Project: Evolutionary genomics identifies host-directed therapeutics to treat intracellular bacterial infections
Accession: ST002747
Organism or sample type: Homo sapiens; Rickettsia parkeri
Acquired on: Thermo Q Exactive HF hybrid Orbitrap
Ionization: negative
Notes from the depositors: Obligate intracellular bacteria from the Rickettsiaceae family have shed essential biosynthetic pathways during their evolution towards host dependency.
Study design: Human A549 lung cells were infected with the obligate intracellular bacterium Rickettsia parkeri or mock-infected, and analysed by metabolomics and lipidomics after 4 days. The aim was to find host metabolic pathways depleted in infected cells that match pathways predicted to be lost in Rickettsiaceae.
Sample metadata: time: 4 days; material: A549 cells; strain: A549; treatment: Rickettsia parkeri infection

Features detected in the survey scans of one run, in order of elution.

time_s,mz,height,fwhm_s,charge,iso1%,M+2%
465,674.6104,2.3e5,6,-,-,-
466,1032.7578,7.2e5,5,-,-,-
466,688.6251,3.5e5,5,-,-,-
466,1597.2998,2.6e5,7,-,-,-
466,888.6707,1.3e6,7,-,-,-
466,687.5579,1.0e6,4,-,-,-
466,236.1050,5.2e5,67,-,-,-
466,734.6325,3.2e5,5,-,-,-
466,493.3599,2.4e5,32,-,-,-
466,972.7350,2.3e5,5,1,69,-
466,623.5261,2.2e5,5,-,-,-
466,763.5779,2.1e5,16,-,-,-
467,942.6991,1.2e6,7,1,34,-
467,876.6797,1.2e6,8,-,-,-
467,717.5684,9.5e5,7,1,58,20
467,731.5851,9.0e5,7,1,69,-
467,784.6195,8.7e5,17,-,-,-
467,718.6369,7.1e5,5,1,52,-
467,673.5421,5.3e5,5,1,48,-
467,221.1543,5.1e5,34,-,-,-
467,637.5423,4.8e5,5,1,54,-
467,338.1973,3.0e5,12,-,-,-
467,670.5429,1.9e5,5,1,51,-
467,749.5758,1.9e5,5,-,-,-
467,849.6653,7.2e5,7,1,47,41
467,748.6481,4.4e5,6,1,67,-
467,310.2024,3.9e5,10,-,-,-
467,714.5697,3.5e5,7,1,56,-
467,1018.7428,2.6e5,6,-,-,-
467,682.5277,2.3e5,6,-,-,-
468,704.6207,6.7e5,5,-,-,-
468,730.4123,6.7e5,4,1,40,-
468,706.6310,4.4e5,5,-,-,-
468,897.7200,2.4e5,7,-,-,-
468,595.5422,2.3e5,11,-,-,-
468,759.6099,8.1e5,10,1,42,-
468,301.7868,5.3e5,9,-,-,-
468,882.4615,2.2e5,3,-,-,-
468,735.6342,2.2e5,4,-,-,-
468,672.4166,1.9e5,16,-,-,-
469,877.6835,7.7e5,8,-,-,-
469,465.3254,2.2e5,15,-,-,-
469,359.1532,2.2e5,17,-,-,-
469,663.5601,2.1e5,7,-,-,-
469,689.6258,2.0e5,8,-,-,-
469,226.0901,1.8e5,19,-,-,-
469,619.4625,1.8e5,9,-,-,-
469,957.7199,4.2e5,6,-,-,-
469,911.6903,2.8e5,3,-,-,-
469,752.6411,2.7e5,4,1,59,-
469,1023.6982,2.1e5,9,1,64,-
469,581.5270,2.0e5,8,-,-,-
469,868.4462,2.0e5,4,-,-,-
469,898.6978,8.9e5,6,-,-,-
469,805.4532,4.8e5,4,-,-,-
469,801.6699,4.5e5,6,-,-,-
469,904.6947,4.1e5,10,-,-,-
469,805.6259,2.1e5,16,-,-,-
470,852.6957,5.0e5,5,1,64,-
470,707.6389,2.2e5,5,-,-,-
470,746.6425,1.6e6,5,1,35,-
470,776.6033,1.0e6,4,1,60,-
470,416.3099,3.2e5,163,-,-,-
470,738.6264,3.0e5,7,-,-,-
470,654.5402,2.7e5,20,-,-,-
471,804.4504,8.9e5,4,-,-,-
471,790.4349,8.7e5,4,1,41,17
471,822.5917,3.4e5,2,-,-,-
471,736.6105,3.3e5,4,1,60,-
471,698.5872,1.4e6,5,-,-,-
471,639.5569,2.7e5,6,-,-,-
471,958.7220,2.6e5,6,-,-,-
471,657.5494,1.8e5,4,-,-,-
472,918.6920,3.9e5,4,1,49,-
472,785.6267,3.4e5,11,-,-,-
472,996.6899,3.0e5,9,-,-,-
472,944.7064,2.9e5,5,1,64,-
472,1082.9196,2.3e5,5,-,-,-
472,900.6780,1.1e6,5,1,60,-
472,850.6334,8.6e5,6,1,49,-
472,970.7118,7.4e5,5,-,-,-
472,927.6847,5.6e5,10,-,-,-
472,221.6757,5.1e5,5,2,21,-
472,221.6827,4.3e5,5,2,29,-
472,893.6867,3.6e5,5,-,-,-
472,1120.8619,3.5e5,5,1,93,-
472,984.6783,3.2e5,5,1,59,-
472,221.9266,3.0e5,6,-,-,-
472,885.6667,2.6e5,3,-,-,-
472,937.7056,2.5e5,4,-,-,-
472,221.9334,2.2e5,4,-,-,-
472,1152.8694,2.2e5,4,-,-,-
472,908.6823,2.1e5,4,1,72,-
472,577.4151,1.9e5,11,-,-,-
472,886.2274,1.8e5,4,-,-,-
473,938.6958,3.9e5,5,1,61,-
473,1110.9500,2.6e5,6,-,-,-
473,656.5555,2.1e5,5,-,-,-
473,766.6683,2.0e5,3,-,-,-
473,742.6579,5.4e5,4,1,37,-
